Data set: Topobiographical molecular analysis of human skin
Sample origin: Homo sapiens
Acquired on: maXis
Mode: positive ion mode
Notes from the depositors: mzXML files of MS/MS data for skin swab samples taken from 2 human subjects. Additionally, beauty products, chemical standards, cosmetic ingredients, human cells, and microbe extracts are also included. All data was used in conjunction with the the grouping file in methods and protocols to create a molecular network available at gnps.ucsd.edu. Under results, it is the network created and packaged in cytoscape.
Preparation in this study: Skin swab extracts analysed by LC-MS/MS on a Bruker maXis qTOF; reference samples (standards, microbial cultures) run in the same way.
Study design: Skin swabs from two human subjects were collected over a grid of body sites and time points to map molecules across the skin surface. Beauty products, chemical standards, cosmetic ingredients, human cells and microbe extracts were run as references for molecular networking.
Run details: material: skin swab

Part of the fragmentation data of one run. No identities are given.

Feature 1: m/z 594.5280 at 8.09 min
mz         Height
---------------------
133.083    8
327.196    13
339.328    8
371.266    9
471.365    100
472.369    23
515.396    11
577.469    43
578.476    15
579.471    12

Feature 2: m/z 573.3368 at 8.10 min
mz         Height
---------------------
107.008    18
142.940    19
243.127    19
295.696    22
365.138    22
449.383    19
494.443    100
495.435    43
496.452    29
571.312    18

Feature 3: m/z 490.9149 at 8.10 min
mz         Height
---------------------
115.112    25
173.153    46
214.154    31
241.199    22
269.719    33
272.199    19
481.871    100
482.372    60
484.347    80
484.849    33

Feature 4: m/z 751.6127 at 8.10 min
mz         Height
---------------------
117.091    42
173.154    65
233.175    25
291.221    49
337.107    29
365.137    32
573.313    29
574.307    29
746.035    31
749.405    100

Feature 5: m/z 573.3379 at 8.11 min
mz         Height
---------------------
123.941    14
215.815    18
239.087    16
337.107    20
449.386    18
469.340    15
494.438    100
495.448    38
537.987    15
570.446    15

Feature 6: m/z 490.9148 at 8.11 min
mz         Height
---------------------
115.112    20
173.153    45
214.156    20
231.196    28
243.176    19
481.871    100
482.373    49
484.349    76
484.853    28
485.352    22

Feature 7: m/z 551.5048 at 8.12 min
mz         Height
---------------------
133.091    4
284.180    6
449.390    5
451.401    6
471.367    100
472.368    34
473.369    10
495.845    5
533.442    26
534.442    9

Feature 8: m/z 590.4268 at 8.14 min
mz         Height
---------------------
283.175    14
299.059    9
299.290    10
343.315    10
493.410    100
494.408    11
510.438    83
511.432    30
515.390    14
587.442    10

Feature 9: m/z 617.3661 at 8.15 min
mz         Height
---------------------
195.057    64
217.143    61
239.087    55
244.119    38
255.820    36
493.350    39
494.441    42
497.375    100
538.468    64
539.458    46

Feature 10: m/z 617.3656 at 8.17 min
mz         Height
---------------------
107.966    46
151.038    54
337.098    40
453.359    29
493.422    38
497.380    63
537.436    32
538.468    100
539.469    52
572.422    43

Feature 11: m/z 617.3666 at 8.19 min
mz         Height
---------------------
142.938    34
184.891    26
327.198    34
493.397    35
497.382    32
537.435    66
538.468    100
539.471    61
572.920    27
573.424    32

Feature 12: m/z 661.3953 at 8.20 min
mz         Height
---------------------
142.939    37
177.115    25
266.107    32
541.406    100
543.407    22
557.406    29
558.389    21
581.455    32
582.492    39
616.447    26

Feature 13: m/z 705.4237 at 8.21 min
mz         Height
---------------------
142.939    17
195.065    16
239.084    27
265.105    16
365.132    36
582.493    19
585.432    100
586.439    20
601.420    17
619.332    17

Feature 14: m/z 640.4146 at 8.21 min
mz         Height
---------------------
133.083    4
515.391    6
559.419    100
560.420    40
561.423    14
614.315    6

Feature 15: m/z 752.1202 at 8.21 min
mz         Height
---------------------
173.151    21
175.134    22
231.196    30
233.171    22
617.324    12
627.526    17
674.302    13
746.625    12
749.410    100
750.414    65

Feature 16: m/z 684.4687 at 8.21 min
mz         Height
---------------------
109.101    8
124.085    8
409.154    9
559.420    93
560.415    27
561.428    16
583.504    14
603.445    100
604.450    58
681.484    10

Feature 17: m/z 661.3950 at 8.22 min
mz         Height
---------------------
142.937    20
237.069    17
239.083    14
243.120    19
283.112    22
541.406    100
542.411    23
581.396    18
581.463    22
582.490    31

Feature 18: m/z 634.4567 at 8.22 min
mz         Height
---------------------
133.085    6
177.108    10
180.896    5
537.435    32
538.439    9
554.463    100
555.468    42
556.465    12
559.416    24
629.451    7

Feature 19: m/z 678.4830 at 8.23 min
mz         Height
---------------------
337.103    31
365.136    38
366.136    12
371.222    8
581.465    22
582.491    10
598.489    100
599.490    34
600.492    10
603.448    15

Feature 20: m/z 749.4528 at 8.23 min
mz         Height
---------------------
115.111    20
117.090    15
173.153    53
233.177    21
269.717    25
298.734    25
626.518    22
629.461    100
630.466    26
661.358    19

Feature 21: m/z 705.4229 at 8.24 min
mz         Height
---------------------
195.058    11
239.087    21
265.104    15
283.112    12
365.132    24
585.435    100
586.440    48
604.449    10
625.487    17
626.514    11

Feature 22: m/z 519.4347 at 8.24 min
mz         Height
---------------------
115.113    25
117.090    22
173.154    22
233.177    22
347.283    19
356.776    18
510.893    100
511.399    48
513.372    25
513.871    29

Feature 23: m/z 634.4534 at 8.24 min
mz         Height
---------------------
133.088    13
336.888    9
339.110    9
377.996    8
537.430    31
538.439    13
554.462    100
555.460    36
556.446    9
559.420    35

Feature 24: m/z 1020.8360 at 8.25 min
mz         Height
---------------------
173.150    87
217.176    62
231.198    79
406.331    62
662.377    100
706.375    85
749.413    85
793.429    97
881.492    69
927.608    69

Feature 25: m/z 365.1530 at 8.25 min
mz         Height
---------------------
243.095    100

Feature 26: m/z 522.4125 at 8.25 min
mz         Height
---------------------
173.153    64
269.719    35
484.366    31
510.892    75
511.393    100
511.897    32
513.372    50
513.870    45
519.405    57
519.908    97

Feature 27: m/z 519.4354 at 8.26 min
mz         Height
---------------------
115.111    17
173.152    30
231.195    12
241.198    12
269.718    12
510.891    100
511.394    59
511.896    14
513.369    38
513.869    30

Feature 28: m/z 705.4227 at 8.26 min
mz         Height
---------------------
195.059    12
287.148    15
365.138    28
366.143    16
585.430    100
586.443    48
604.455    17
605.447    22
625.491    16
626.497    21

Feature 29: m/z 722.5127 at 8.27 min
mz         Height
---------------------
233.174    7
264.042    7
415.246    7
625.486    15
626.512    13
627.510    8
642.516    100
643.520    24
644.520    14
647.470    18

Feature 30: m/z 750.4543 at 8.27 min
mz         Height
---------------------
173.154    21
231.196    11
269.720    12
283.113    12
626.521    12
629.461    100
630.467    22
631.464    11
648.480    11
669.516    14

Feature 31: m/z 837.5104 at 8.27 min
mz         Height
---------------------
629.464    25
717.518    100
718.515    57
736.524    44
737.522    40
738.535    31
749.399    76
750.409    36
751.409    43
757.569    27

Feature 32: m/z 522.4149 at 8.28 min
mz         Height
---------------------
115.112    35
173.153    79
214.154    41
510.891    85
511.394    89
511.897    47
513.370    100
513.872    42
519.405    72
519.908    62

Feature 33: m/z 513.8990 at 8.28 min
mz         Height
---------------------
115.112    30
117.092    26
173.153    100
231.194    39
269.719    27
272.195    26
464.832    42
467.310    32
510.890    34
511.399    75

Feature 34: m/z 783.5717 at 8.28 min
mz         Height
---------------------
168.108    8
321.280    8
686.540    100
687.548    34
688.551    15
689.769    7
691.498    97
692.495    8
707.453    8
761.776    7

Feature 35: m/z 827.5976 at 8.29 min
mz         Height
---------------------
252.875    8
382.789    9
724.957    10
730.569    100
731.573    68
732.573    18
735.527    80
736.522    18
743.410    9
810.528    11

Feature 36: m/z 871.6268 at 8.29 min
mz         Height
---------------------
133.076    7
705.385    11
749.409    7
765.408    7
774.593    100
775.594    32
776.610    24
779.550    62
780.552    11
819.304    7

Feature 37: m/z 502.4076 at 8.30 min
mz         Height
---------------------
115.112    39
117.090    66
133.086    15
173.154    100
175.134    70
231.198    28
233.175    66
234.176    17
291.219    41
499.400    17

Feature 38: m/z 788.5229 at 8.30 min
mz         Height
---------------------
189.042    6
673.488    32
687.555    18
691.497    100
692.501    45
693.042    7
693.509    13
694.516    8
697.598    6
786.633    11

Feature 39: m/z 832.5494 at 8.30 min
mz         Height
---------------------
189.047    7
707.473    9
717.518    14
718.503    7
731.567    8
732.575    11
735.526    100
736.525    45
737.520    24
738.534    10

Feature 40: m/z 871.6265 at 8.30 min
mz         Height
---------------------
133.094    6
744.594    6
774.597    78
775.594    51
776.609    21
779.548    100
780.551    19
793.588    8
854.548    11
869.826    7

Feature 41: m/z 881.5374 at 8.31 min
mz         Height
---------------------
758.584    33
761.537    54
779.550    32
780.552    100
781.551    56
782.562    32
793.436    93
794.443    40
801.598    42
802.588    34

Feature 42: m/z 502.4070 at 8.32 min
mz         Height
---------------------
115.112    54
117.090    46
173.154    100
174.159    20
175.133    76
231.194    22
233.173    55
291.218    28
349.261    25
407.303    18

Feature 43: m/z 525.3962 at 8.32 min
mz         Height
---------------------
115.111    19
173.153    22
272.697    18
513.374    13
513.876    49
514.372    23
521.882    38
522.386    100
522.886    42
523.387    15

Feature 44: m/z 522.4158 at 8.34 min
mz         Height
---------------------
115.112    40
173.153    57
231.194    39
510.892    88
511.394    100
511.893    45
513.369    72
513.872    54
519.404    53
519.908    52

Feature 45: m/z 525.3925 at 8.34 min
mz         Height
---------------------
173.153    17
214.153    13
272.196    15
272.702    13
513.366    18
513.873    51
514.368    29
521.883    45
522.384    100
522.884    47

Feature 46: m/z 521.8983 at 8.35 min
mz         Height
---------------------
117.091    25
173.154    47
231.197    35
272.196    25
510.892    92
511.391    100
513.369    87
513.871    43
519.404    58
519.907    43

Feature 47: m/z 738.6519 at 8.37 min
mz         Height
---------------------
145.123    100
146.125    25
217.180    51
218.185    20
289.236    49
361.293    27
433.351    15
505.424    19
721.584    17
722.583    15

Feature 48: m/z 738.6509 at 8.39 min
mz         Height
---------------------
145.123    100
146.126    13
217.180    36
289.237    43
290.238    21
361.295    11
433.355    16
505.412    11
649.511    12
721.579    25

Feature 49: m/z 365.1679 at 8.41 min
mz         Height
---------------------
107.968    96
138.095    100
141.111    91
149.024    87
236.888    91
243.101    74

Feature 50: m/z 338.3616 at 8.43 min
mz         Height
---------------------
93.071     35
108.088    28
111.122    36
121.100    34
125.126    39
135.120    30
254.247    32
303.304    55
321.313    100
322.314    36

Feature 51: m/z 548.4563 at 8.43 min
mz         Height
---------------------
115.111    20
173.151    17
231.197    19
299.747    18
389.250    18
539.912    100
540.413    71
540.915    27
542.394    38
542.894    36

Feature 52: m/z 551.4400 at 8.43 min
mz         Height
---------------------
115.112    29
173.152    42
539.912    47
540.419    45
540.919    29
542.399    69
542.891    41
548.430    71
548.928    100
549.423    29

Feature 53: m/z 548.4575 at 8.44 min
mz         Height
---------------------
115.112    14
117.090    21
173.153    26
231.195    16
298.741    19
539.913    100
540.414    67
540.915    37
542.389    42
542.894    21

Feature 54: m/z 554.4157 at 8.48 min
mz         Height
---------------------
173.154    12
243.176    16
542.390    18
542.893    34
543.393    13
550.904    67
551.405    100
551.906    69
552.408    23
552.907    10

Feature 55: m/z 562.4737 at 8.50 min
mz         Height
---------------------
115.110    58
231.195    63
405.334    44
466.296    49
551.395    54
553.934    100
554.429    82
558.889    61
559.389    65
560.360    54

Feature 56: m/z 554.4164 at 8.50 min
mz         Height
---------------------
115.112    10
173.154    21
243.177    11
542.392    19
542.893    29
543.392    19
550.905    62
551.406    100
551.907    59
552.408    17

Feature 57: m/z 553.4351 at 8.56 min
mz         Height
---------------------
115.111    32
173.153    100
185.134    35
214.154    48
231.198    48
232.203    22
233.174    20
243.175    34
289.235    26
301.220    23

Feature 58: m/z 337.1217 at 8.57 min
mz         Height
---------------------
172.064    100
185.895    100
217.055    100
303.296    100

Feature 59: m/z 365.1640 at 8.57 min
mz         Height
---------------------
105.069    100
192.944    89
218.023    74
243.099    56

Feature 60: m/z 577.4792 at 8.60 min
mz         Height
---------------------
159.139    16
173.153    20
233.172    30
241.195    14
512.347    16
568.931    100
569.440    67
569.946    19
570.443    16
574.944    17

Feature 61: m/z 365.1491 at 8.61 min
mz         Height
---------------------
111.014    36
111.117    41
127.151    34
145.965    41
180.092    36
192.945    24
210.905    34
243.104    100

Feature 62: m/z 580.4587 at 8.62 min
mz         Height
---------------------
173.152    42
214.155    23
568.936    59
569.439    44
569.935    42
571.411    56
577.447    49
577.948    100
578.452    79
578.954    25

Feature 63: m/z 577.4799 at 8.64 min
mz         Height
---------------------
115.112    19
173.154    24
231.197    14
269.721    17
568.934    100
569.435    81
569.940    26
570.434    16
571.412    23
571.912    21

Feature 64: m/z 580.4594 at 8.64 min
mz         Height
---------------------
173.154    32
568.937    52
569.435    46
569.938    29
571.409    30
571.913    18
577.447    64
577.949    100
578.453    51
578.950    18

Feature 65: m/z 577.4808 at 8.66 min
mz         Height
---------------------
115.112    21
173.153    37
231.196    18
269.720    13
298.741    12
568.935    100
569.437    86
569.939    33
571.412    20
571.915    13

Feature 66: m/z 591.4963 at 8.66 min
mz         Height
---------------------
117.092    42
203.161    45
238.203    40
249.161    65
453.845    42
582.434    44
583.449    67
587.908    60
588.900    84
589.385    100

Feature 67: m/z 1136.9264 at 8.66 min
mz         Height
---------------------
115.109    37
133.984    39
173.160    100
231.199    37
232.060    41
291.204    43
348.277    45
454.853    37
1068.412   45
1115.854   37

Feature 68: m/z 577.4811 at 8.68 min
mz         Height
---------------------
115.112    16
117.091    12
173.154    35
231.195    15
269.719    11
568.933    100
569.436    79
569.937    23
571.413    21
571.913    14

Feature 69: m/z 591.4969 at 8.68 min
mz         Height
---------------------
107.966    46
173.153    100
484.161    30
568.933    30
582.950    100
583.449    34
587.917    33
588.404    51
588.914    37
589.418    54

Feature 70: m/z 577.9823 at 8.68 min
mz         Height
---------------------
115.112    18
117.091    22
173.153    41
231.196    21
269.720    15
568.935    100
569.436    57
569.937    28
571.412    24
571.913    24

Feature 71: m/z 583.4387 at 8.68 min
mz         Height
---------------------
173.153    11
214.155    10
272.198    13
571.412    12
571.915    16
572.417    10
579.926    71
580.427    100
580.928    68
581.429    32

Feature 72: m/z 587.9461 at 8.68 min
mz         Height
---------------------
115.111    74
117.092    72
173.154    83
177.015    33
312.759    45
579.395    100
580.415    57
582.952    96
583.444    49
584.406    39

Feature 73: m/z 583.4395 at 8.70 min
mz         Height
---------------------
115.111    9
173.153    15
214.153    10
571.412    11
571.913    14
572.415    12
579.924    76
580.428    100
580.930    68
581.428    25

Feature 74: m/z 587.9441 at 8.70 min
mz         Height
---------------------
115.112    36
173.149    57
337.245    28
370.802    37
568.930    35
569.438    27
579.398    53
579.905    33
582.949    100
584.919    41

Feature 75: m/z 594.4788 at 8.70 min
mz         Height
---------------------
115.114    12
117.090    10
341.781    16
583.453    17
583.948    18
590.886    12
591.463    85
591.963    100
592.466    45
592.965    15

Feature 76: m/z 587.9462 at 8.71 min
mz         Height
---------------------
173.154    20
231.195    37
249.155    16
289.234    27
568.930    21
579.400    100
579.895    43
580.396    23
582.945    74
583.449    18

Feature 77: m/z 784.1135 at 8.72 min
mz         Height
---------------------
115.112    22
173.153    13
231.196    12
233.176    13
371.252    9
780.595    100
781.095    78
781.597    99
782.100    17
782.609    12

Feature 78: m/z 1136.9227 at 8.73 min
mz         Height
---------------------
117.088    96
182.085    96
231.208    84
299.944    92
307.242    84
579.424    84
584.407    84
786.089    88
1115.687   100
1119.832   92

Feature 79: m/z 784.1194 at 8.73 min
mz         Height
---------------------
115.111    11
117.091    12
173.153    21
231.194    7
544.305    6
780.595    54
781.096    100
781.595    56
782.099    27
782.595    17

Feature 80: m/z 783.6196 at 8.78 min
mz         Height
---------------------
115.112    6
173.154    10
233.173    4
780.594    82
781.097    100
781.598    39
782.099    24

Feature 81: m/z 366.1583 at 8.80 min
mz         Height
---------------------
129.989    95
184.886    100
233.917    90
243.097    71
319.283    95
336.177    95

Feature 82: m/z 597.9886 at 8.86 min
mz         Height
---------------------
115.112    46
117.090    25
173.153    100
174.157    20
231.195    26
233.175    17
269.721    41
289.240    19
298.742    28
327.760    22

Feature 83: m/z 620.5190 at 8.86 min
mz         Height
---------------------
173.155    56
365.138    69
611.971    89
612.465    93
616.943    100
617.436    95
617.794    49
617.932    51
618.433    59
618.929    56

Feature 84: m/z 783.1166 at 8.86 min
mz         Height
---------------------
115.111    7
117.090    8
173.153    15
174.151    6
175.134    8
233.172    10
780.595    91
781.097    100
781.596    49

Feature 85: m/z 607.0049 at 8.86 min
mz         Height
---------------------
115.111    22
117.091    18
173.153    47
231.194    17
298.742    13
597.956    100
598.457    67
598.958    28
599.463    11
600.432    19

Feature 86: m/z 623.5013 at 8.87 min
mz         Height
---------------------
233.172    9
292.784    11
598.446    11
612.474    12
619.911    10
620.415    11
620.488    57
620.987    100
621.490    57
621.993    19

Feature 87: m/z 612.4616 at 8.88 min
mz         Height
---------------------
173.153    11
214.154    9
243.176    9
272.198    6
600.436    9
600.933    10
608.947    55
609.449    100
609.950    75
610.451    20

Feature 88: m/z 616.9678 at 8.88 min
mz         Height
---------------------
115.111    100
117.088    71
118.099    61
173.152    70
231.195    50
608.425    52
609.427    71
611.969    100
612.471    50
614.084    52

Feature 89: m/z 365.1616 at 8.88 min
mz         Height
---------------------
105.035    96
107.969    100
196.052    91

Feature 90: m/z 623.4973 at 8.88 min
mz         Height
---------------------
115.107    13
173.156    20
597.944    9
611.972    18
612.473    17
620.486    100
620.986    78
621.418    8
621.485    57
621.992    18

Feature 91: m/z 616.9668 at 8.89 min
mz         Height
---------------------
115.110    83
173.151    87
280.186    69
289.239    64
598.463    55
608.426    70
608.926    98
609.415    58
611.975    100
614.436    61

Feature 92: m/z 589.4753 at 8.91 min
mz         Height
---------------------
115.113    35
117.091    34
173.154    100
175.132    34
231.195    24
233.174    42
289.243    18
291.218    26
349.254    18
465.343    25

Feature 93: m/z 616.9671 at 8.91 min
mz         Height
---------------------
151.094    28
173.152    37
231.192    31
597.953    55
608.421    53
611.971    100
612.936    37
613.438    47
613.939    43
614.482    26

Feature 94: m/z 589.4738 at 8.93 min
mz         Height
---------------------
115.110    14
117.091    21
173.153    100
175.132    20
231.195    28
233.174    38
291.215    16
349.260    23
407.299    18
523.385    14

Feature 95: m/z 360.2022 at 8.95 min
mz         Height
---------------------
105.033    25
106.035    5
107.967    16
149.058    6
163.074    100
164.078    16
226.949    6
227.048    6
295.196    5
326.084    5

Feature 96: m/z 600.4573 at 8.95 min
mz         Height
---------------------
115.111    37
173.154    93
231.194    40
233.174    42
243.175    37
269.719    40
298.739    40
597.954    100
598.456    95
598.957    56

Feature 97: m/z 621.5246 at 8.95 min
mz         Height
---------------------
117.090    56
120.997    26
146.095    31
173.154    41
174.160    26
347.280    33
365.144    31
598.453    39
619.414    100
619.919    51

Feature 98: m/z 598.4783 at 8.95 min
mz         Height
---------------------
115.111    31
117.091    33
173.153    100
174.154    22
214.155    46
231.194    41
233.175    33
251.183    25
347.277    23
429.289    25

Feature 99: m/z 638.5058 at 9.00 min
mz         Height
---------------------
115.111    12
175.135    11
231.196    17
298.740    13
626.981    29
627.476    29
627.989    12
635.489    85
635.990    100
636.495    69

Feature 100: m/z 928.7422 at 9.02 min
mz         Height
---------------------
227.199    100
228.205    27
247.200    10
311.225    9
388.274    9
448.937    9
666.468    10
693.864    9
925.694    12
927.217    16
